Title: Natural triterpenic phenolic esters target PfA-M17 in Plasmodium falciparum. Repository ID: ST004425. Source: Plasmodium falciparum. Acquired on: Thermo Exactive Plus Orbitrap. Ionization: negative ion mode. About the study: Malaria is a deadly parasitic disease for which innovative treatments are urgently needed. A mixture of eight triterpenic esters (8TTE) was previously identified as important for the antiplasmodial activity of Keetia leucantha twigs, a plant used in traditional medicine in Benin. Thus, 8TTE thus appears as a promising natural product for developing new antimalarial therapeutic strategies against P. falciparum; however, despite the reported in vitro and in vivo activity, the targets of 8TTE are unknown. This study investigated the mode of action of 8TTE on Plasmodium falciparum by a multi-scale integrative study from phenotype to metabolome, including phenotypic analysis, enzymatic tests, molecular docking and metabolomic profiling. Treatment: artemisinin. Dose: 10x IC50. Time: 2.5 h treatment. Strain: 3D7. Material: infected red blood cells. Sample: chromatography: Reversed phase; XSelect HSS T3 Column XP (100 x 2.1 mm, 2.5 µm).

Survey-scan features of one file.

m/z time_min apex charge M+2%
253.145 18.72 1.8e6 1 -
325.214 18.72 1.5e6 1 -
304.177 18.73 2.1e6 1 20
541.387 18.73 1.1e6 1 -
453.334 18.73 8.7e5 - -
578.454 18.73 8.2e5 1 -
279.160 18.73 8.1e5 - -
515.371 18.73 7.5e5 - -
427.354 18.73 7.3e5 1 -
556.397 18.73 6.6e5 - -
545.454 18.73 6.4e5 - -
535.376 18.73 5.9e5 - -
357.276 18.74 3.1e6 1 -
467.313 18.74 2.8e6 1 -
469.329 18.74 2.7e6 1 17
580.470 18.74 2.7e6 1 -
523.376 18.74 2.5e6 1 -
470.324 18.74 2.0e6 1 -
339.302 18.74 2.0e6 1 -
375.279 18.74 1.4e6 1 32
346.185 18.74 1.2e6 - -
521.360 18.74 1.1e6 1 -
269.195 18.74 7.6e5 - -
303.193 18.74 7.5e5 - -
536.371 18.74 7.2e5 - -
254.213 18.74 6.5e5 - -
321.219 18.74 6.3e5 - -
542.382 18.74 5.6e5 - -
550.387 18.74 5.5e5 - -
322.164 18.74 5.2e5 - -
372.251 18.74 4.9e5 - -
513.319 18.74 4.8e5 - -
567.366 18.74 4.8e5 - -
557.381 18.75 2.4e6 1 -
484.340 18.75 1.1e6 1 -
464.314 18.75 1.1e6 - -
290.198 18.75 8.9e5 - -
468.117 18.75 6.5e5 - -
345.189 18.75 6.5e5 - -
346.224 18.76 5.0e6 1 -
519.345 18.77 3.5e6 1 -
498.356 18.77 1.7e6 1 -
257.187 18.78 3.2e6 1 -
575.371 18.78 2.7e6 1 -
330.229 18.78 2.6e6 1 -
554.381 18.78 2.4e6 1 -
297.171 18.78 2.2e6 1 -
613.407 18.78 2.1e6 1 -
358.205 18.78 1.9e6 1 -
505.329 18.78 1.3e6 1 -
482.360 18.78 1.1e6 1 -
341.208 18.78 9.9e5 - -
294.219 18.78 9.6e5 - -
551.371 18.78 9.3e5 1 -
636.496 18.78 7.9e5 1 -
594.413 18.78 6.6e5 - -
520.340 18.78 5.5e5 - -
524.343 18.78 5.0e5 - -
499.340 18.78 4.7e5 - -
402.212 18.79 2.1e6 1 -
538.387 18.79 1.4e6 1 -
579.402 18.79 1.3e6 1 -
540.402 18.79 1.1e6 1 -
401.215 18.79 9.8e5 - -
314.153 18.79 7.5e5 - -
592.397 18.79 6.6e5 - -
555.366 18.79 6.4e5 - -
293.164 18.79 6.2e5 - -
609.413 18.79 5.6e5 - -
301.213 18.80 4.9e6 1 -
935.226 18.80 4.5e6 1 -
258.171 18.80 3.8e6 1 -
366.229 18.80 9.2e5 - -
610.407 18.80 8.7e5 1 -
568.397 18.80 6.9e5 - -
577.387 18.80 6.8e5 - -
271.203 18.81 1.0e6 - -
277.169 18.81 6.7e5 - -
299.150 18.81 6.1e5 - -
935.728 18.81 4.7e5 - -
385.308 18.82 1.3e6 1 -
596.429 18.82 1.3e6 1 -
607.397 18.82 8.1e5 - -
468.345 18.82 6.0e5 - -
370.224 18.83 1.9e6 1 -
342.193 18.83 9.3e5 - -
471.381 18.83 6.4e5 - -
373.141 18.84 1.1e6 - -
283.239 18.84 6.1e5 - -
318.229 18.84 5.1e5 - -
319.216 18.85 9.9e5 - -
255.172 18.85 9.7e5 - -
510.392 18.85 9.2e5 1 -
484.376 18.85 5.7e5 - -
329.209 18.86 2.2e6 1 -
383.292 18.86 9.7e5 1 -
315.193 18.86 9.6e5 - -
452.302 18.86 5.8e5 - -
360.293 18.87 1.6e6 1 -
382.260 18.87 6.1e5 - -
368.245 18.88 2.3e6 1 -
420.276 18.88 9.2e5 1 -
471.308 18.88 8.6e5 1 -
479.350 18.88 5.3e5 - -
400.307 18.88 5.0e5 - -
388.271 18.89 4.8e6 1 -
298.166 18.89 4.7e6 1 -
481.402 18.89 3.7e6 1 -
354.265 18.89 2.7e6 1 -
422.292 18.89 2.2e6 1 -
426.323 18.89 1.5e6 1 -
394.297 18.89 1.0e6 1 -
438.287 18.89 1.0e6 1 -
439.354 18.89 8.2e5 - -
444.297 18.89 5.1e5 - -
426.287 18.89 5.0e5 - -
455.350 18.89 4.9e5 - -
267.135 18.89 4.7e5 - -
454.318 18.89 4.7e5 - -
424.307 18.90 4.2e6 1 -
439.318 18.90 3.7e6 1 -
408.276 18.90 2.5e6 1 -
399.287 18.90 2.4e6 1 -
305.173 18.90 1.9e6 1 -
527.371 18.90 1.7e6 1 -
368.281 18.90 1.4e6 1 -
281.187 18.90 1.1e6 - -
428.302 18.90 8.7e5 - -
398.292 18.90 8.0e5 - -
453.334 18.90 6.9e5 - -
551.444 18.90 5.9e5 - -
583.433 18.90 5.1e5 - -
482.360 18.91 1.4e6 1 -
437.303 18.91 1.1e6 1 -
356.281 18.91 8.8e5 - -
396.276 18.91 7.2e5 - -
619.643 18.91 6.8e5 2 -
411.323 18.91 6.6e5 - -
336.195 18.91 6.5e5 - -
340.286 18.91 6.2e5 - -
386.292 18.91 6.0e5 - -
617.439 18.91 6.0e5 - -
366.265 18.91 5.7e5 - -
299.187 18.91 5.4e5 - -
380.281 18.91 5.2e5 - -
427.318 18.91 5.1e5 - -
538.423 18.91 4.9e5 - -
633.434 18.91 4.7e5 - -
543.366 18.92 3.4e6 1 -
409.308 18.92 2.8e6 1 -
613.407 18.92 1.7e6 1 -
254.213 18.92 1.2e6 - -
599.428 18.92 1.1e6 1 -
266.213 18.92 9.6e5 - -
496.376 18.92 6.7e5 - -
451.318 18.92 5.7e5 - -
436.307 18.92 5.5e5 - -
559.397 18.92 5.4e5 - -
352.190 18.93 3.3e6 1 31
291.185 18.93 2.1e6 1 31
293.187 18.93 1.8e6 1 -
440.302 18.93 1.5e6 1 -
267.208 18.93 1.5e6 1 -
557.381 18.93 1.0e6 1 -
412.307 18.93 8.0e5 - -
601.480 18.93 5.9e5 - -
599.392 18.93 5.8e5 - -
615.423 18.93 5.5e5 - -
282.171 18.94 4.5e6 1 -
324.182 18.94 8.8e5 - -
601.444 18.94 6.8e5 - -
404.266 18.94 5.4e5 - -
256.211 18.94 5.4e5 - -
569.454 18.95 5.1e5 - -
308.260 18.96 3.1e6 1 -
384.276 18.96 2.7e6 1 49
551.407 18.96 7.2e5 - -
267.172 18.96 6.7e5 - -
304.213 18.96 5.4e5 - -
526.459 18.96 5.2e5 - -
569.381 18.96 5.1e5 - -
255.208 18.97 3.5e6 - -
495.345 18.97 3.5e6 1 -
441.334 18.97 2.6e6 1 -
384.240 18.97 2.6e6 1 -
304.169 18.97 2.5e6 - -
565.386 18.97 1.7e6 1 -
346.241 18.97 1.0e6 - -
553.423 18.97 9.9e5 1 -
306.166 18.97 7.8e5 - -
553.459 18.97 6.5e5 - -
607.470 18.97 6.4e5 - -
269.187 18.97 5.8e5 - -
390.248 18.97 5.2e5 - -
617.700 18.97 5.0e5 - -
338.271 18.97 3.6e6 1 -
264.197 18.97 2.3e6 1 -
297.171 18.97 1.6e6 1 -
389.245 18.98 1.0e6 - -
581.491 18.98 7.5e5 - -
335.211 18.99 2.6e6 1 34
313.166 18.99 2.5e6 1 -
368.317 18.99 1.9e6 1 -
526.387 18.99 1.7e6 1 -
299.198 18.99 9.3e5 - -
344.208 18.99 9.2e5 - -
617.198 18.99 7.7e5 - -
299.234 19.00 2.9e6 1 -
334.250 19.00 1.9e6 1 14
415.282 19.00 1.5e6 1 -
335.198 19.00 6.6e5 - -
328.286 19.01 4.5e6 1 -
443.350 19.01 6.4e5 - -
329.245 19.02 3.7e6 1 -
467.109 19.02 2.6e6 2 -
279.160 19.02 7.7e5 - -
598.444 19.02 5.2e5 - -
935.226 19.03 4.6e6 1 16
294.171 19.03 3.1e6 1 -
281.224 19.03 2.3e6 1 -
542.418 19.03 2.2e6 1 -
610.444 19.03 1.4e6 1 -
310.167 19.03 1.1e6 - -
459.345 19.03 8.9e5 - -
526.423 19.03 6.0e5 - -
310.193 19.03 5.5e5 - -
367.224 19.03 4.8e5 - -
524.407 19.03 4.8e5 - -
577.434 19.03 4.8e5 - -
381.276 19.04 2.4e6 1 -
469.329 19.04 2.3e6 1 -
498.392 19.04 2.2e6 1 -
319.216 19.04 1.3e6 - -
278.153 19.04 9.1e5 - -
489.355 19.04 8.4e5 - -
499.376 19.04 7.1e5 - -
556.397 19.04 5.6e5 - -
357.276 19.05 2.3e6 1 -
346.179 19.05 1.6e6 1 32
348.201 19.05 1.4e6 - -
380.208 19.05 1.1e6 - -
557.381 19.05 9.6e5 1 -
347.205 19.05 6.5e5 - -
511.376 19.06 4.0e6 1 -
579.402 19.06 3.0e6 1 -
566.418 19.06 2.3e6 1 -
537.355 19.06 1.7e6 1 -
304.194 19.06 1.5e6 - -
371.224 19.06 1.3e6 - -
416.227 19.06 1.2e6 - -
593.418 19.06 1.1e6 1 -
607.397 19.06 1.0e6 1 -
315.181 19.06 8.9e5 - -
543.402 19.06 8.0e5 1 -
609.413 19.06 7.4e5 - -
611.428 19.06 7.0e5 - -
529.386 19.06 6.7e5 - -
415.231 19.06 6.2e5 - -
634.444 19.06 6.0e5 - -
395.328 19.06 5.5e5 - -
353.209 19.06 4.8e5 - -
555.475 19.07 1.4e6 1 -
623.501 19.07 1.4e6 1 -
555.365 19.07 1.1e6 1 -
595.434 19.07 9.7e5 - -
373.312 19.07 9.0e5 - -
527.407 19.07 8.0e5 - -
384.312 19.07 4.8e5 - -
374.309 19.08 3.7e6 1 -
395.292 19.08 2.9e6 - -
346.260 19.08 1.5e6 1 -
332.245 19.08 1.4e6 1 -
623.392 19.08 1.1e6 1 -
385.235 19.08 6.0e5 - -
320.200 19.08 4.8e5 - -
581.381 19.09 1.2e6 1 -
250.218 19.09 1.0e6 - -
303.193 19.09 5.6e5 - -
539.371 19.10 2.7e6 1 -
341.197 19.10 1.7e6 1 -
294.208 19.10 1.4e6 - -
273.171 19.10 8.6e5 - -
605.418 19.11 1.4e6 - -
541.459 19.11 1.1e6 1 -
396.295 19.11 7.4e5 - -
568.397 19.11 7.0e5 - -
607.506 19.11 6.0e5 - -
309.256 19.11 5.3e5 - -
471.344 19.11 3.3e6 1 -
591.402 19.11 1.0e6 1 -
582.412 19.11 9.2e5 1 -
650.439 19.11 4.9e5 - -
344.244 19.12 4.8e6 1 -
537.392 19.12 2.2e6 1 19
538.387 19.12 1.4e6 1 -
330.185 19.12 1.2e6 - -
521.360 19.12 1.1e6 - -
541.350 19.12 1.1e6 1 -
424.344 19.12 9.5e5 - -
264.137 19.12 8.1e5 - -
418.207 19.12 7.8e5 - -
467.349 19.12 4.8e5 - -
323.198 19.12 4.7e5 - -
385.308 19.13 3.5e6 1 -
339.229 19.13 3.0e6 1 -
412.271 19.13 3.0e6 1 -
399.250 19.13 1.9e6 1 -
285.219 19.13 1.7e6 - -
436.307 19.13 1.3e6 1 -
382.260 19.13 1.2e6 1 92
608.392 19.13 1.1e6 1 -
627.423 19.13 1.1e6 - -
275.187 19.13 9.6e5 - -
269.176 19.13 9.6e5 - -
509.396 19.13 8.1e5 - -
611.392 19.13 7.8e5 1 -
262.181 19.13 6.7e5 - -
334.179 19.13 6.0e5 - -
304.213 19.13 5.7e5 - -
577.423 19.13 5.2e5 - -
665.439 19.13 4.7e5 - -
266.213 19.14 3.6e6 1 -
358.224 19.14 2.8e6 1 -
434.266 19.15 4.4e6 1 -
374.245 19.15 1.3e6 - -
252.197 19.15 1.1e6 - -
408.312 19.15 6.0e5 - -
394.224 19.15 5.6e5 - -
472.662 19.15 5.2e5 - -
629.402 19.16 2.1e6 1 -
458.313 19.16 1.5e6 1 -
404.266 19.16 6.7e5 - -
670.466 19.16 6.0e5 - -
302.234 19.16 5.3e5 - -
362.219 19.16 5.1e5 - -
546.365 19.16 5.0e5 - -
348.239 19.16 4.7e5 - -
288.218 19.17 3.1e6 1 -
352.190 19.17 3.0e6 1 31
375.250 19.17 3.0e6 1 -
543.366 19.17 1.9e6 1 -
407.255 19.17 1.7e6 1 -
526.387 19.17 1.4e6 1 -
345.240 19.17 1.2e6 - -
306.208 19.17 5.5e5 - -
559.397 19.18 3.0e6 1 -
380.245 19.18 2.6e6 1 -
335.211 19.18 2.5e6 1 32
612.423 19.18 2.2e6 1 -
542.418 19.18 2.1e6 1 -
387.287 19.18 8.4e5 - -
513.355 19.18 7.2e5 - -
386.292 19.18 5.9e5 - -
598.444 19.18 5.6e5 - -
281.176 19.19 4.5e6 1 -
601.408 19.19 2.5e6 1 -
584.428 19.19 2.2e6 1 -
279.208 19.19 1.2e6 - -
265.145 19.19 8.6e5 - -
303.229 19.19 7.0e5 - -
296.151 19.19 6.1e5 - -
355.224 19.20 3.0e6 1 -
373.235 19.20 2.3e6 1 -
351.265 19.20 2.1e6 1 -
571.397 19.20 1.6e6 1 -
554.418 19.20 1.6e6 1 -
370.224 19.20 1.6e6 1 -
387.242 19.20 1.4e6 1 28
580.397 19.20 1.2e6 1 -
331.180 19.20 1.2e6 - -
439.354 19.20 9.4e5 - -
346.204 19.20 9.0e5 - -
327.182 19.20 8.9e5 - -
664.455 19.20 8.3e5 1 -
522.355 19.20 7.4e5 - -
280.228 19.20 7.3e5 - -
535.376 19.20 6.1e5 - -
390.212 19.20 5.1e5 - -
333.195 19.20 4.8e5 - -
318.228 19.21 1.9e6 1 -
550.387 19.21 8.8e5 1 -
606.449 19.21 7.1e5 - -
570.412 19.21 4.7e5 - -
564.402 19.22 5.5e5 - -
315.193 19.23 1.9e6 - -
381.240 19.23 6.3e5 - -
629.511 19.23 6.1e5 - -
513.391 19.23 5.6e5 - -
300.182 19.24 2.0e6 - -
366.229 19.24 1.4e6 1 -
313.166 19.24 1.4e6 - -
594.412 19.24 1.3e6 - -
474.391 19.24 1.2e6 1 -
552.402 19.24 1.0e6 1 -
610.407 19.24 9.9e5 - -
568.433 19.24 9.0e5 1 -
612.532 19.24 7.4e5 1 -
538.423 19.24 7.3e5 - -
307.239 19.24 6.6e5 - -
387.250 19.24 5.9e5 - -
